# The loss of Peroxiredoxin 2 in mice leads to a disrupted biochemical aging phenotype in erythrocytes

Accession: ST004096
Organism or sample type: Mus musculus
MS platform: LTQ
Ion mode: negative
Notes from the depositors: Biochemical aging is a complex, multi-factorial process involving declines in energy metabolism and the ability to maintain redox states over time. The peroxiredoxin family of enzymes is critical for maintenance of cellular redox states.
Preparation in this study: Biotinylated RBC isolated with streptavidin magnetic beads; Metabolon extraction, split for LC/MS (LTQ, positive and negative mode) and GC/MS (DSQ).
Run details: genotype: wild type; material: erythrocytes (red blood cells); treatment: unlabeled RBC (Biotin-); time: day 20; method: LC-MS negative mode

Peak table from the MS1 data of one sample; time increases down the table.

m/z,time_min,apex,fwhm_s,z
434.5,4.33,2.6e3,3,-
490.3,4.33,1.7e3,2,-
384.8,4.33,1.6e3,13,-
493.0,4.33,1.5e3,5,-
302.2,4.33,1.4e3,3,-
494.0,4.33,1.3e3,4,-
501.9,4.34,2.2e3,4,-
387.4,4.34,2.0e3,4,-
345.4,4.34,1.8e3,12,-
671.2,4.34,1.7e3,3,-
519.2,4.34,1.7e3,3,-
444.9,4.34,1.5e3,4,-
422.4,4.34,1.5e3,2,-
347.0,4.34,1.4e3,4,-
510.7,4.34,1.4e3,5,-
435.8,4.34,1.4e3,4,-
601.9,4.34,1.4e3,4,-
453.8,4.34,1.4e3,5,-
795.0,4.34,1.3e3,2,-
376.9,4.34,2.9e3,3,-
350.6,4.34,2.8e3,3,-
540.2,4.34,2.0e3,4,-
373.8,4.34,1.8e3,5,-
388.8,4.34,1.5e3,9,-
502.7,4.34,1.4e3,3,-
681.9,4.34,1.3e3,4,-
615.6,4.34,1.3e3,3,-
635.1,4.34,1.3e3,5,-
261.2,4.35,6.7e3,2,-
944.4,4.35,4.7e3,2,-
309.2,4.35,2.2e3,14,-
482.5,4.35,2.0e3,6,-
400.2,4.35,2.0e3,5,-
421.2,4.35,1.5e3,3,-
473.0,4.35,1.4e3,3,-
250.2,4.36,3.0e3,7,-
365.4,4.36,2.6e3,7,-
310.4,4.36,2.2e3,9,-
757.3,4.36,1.5e3,2,-
837.8,4.36,1.3e3,3,-
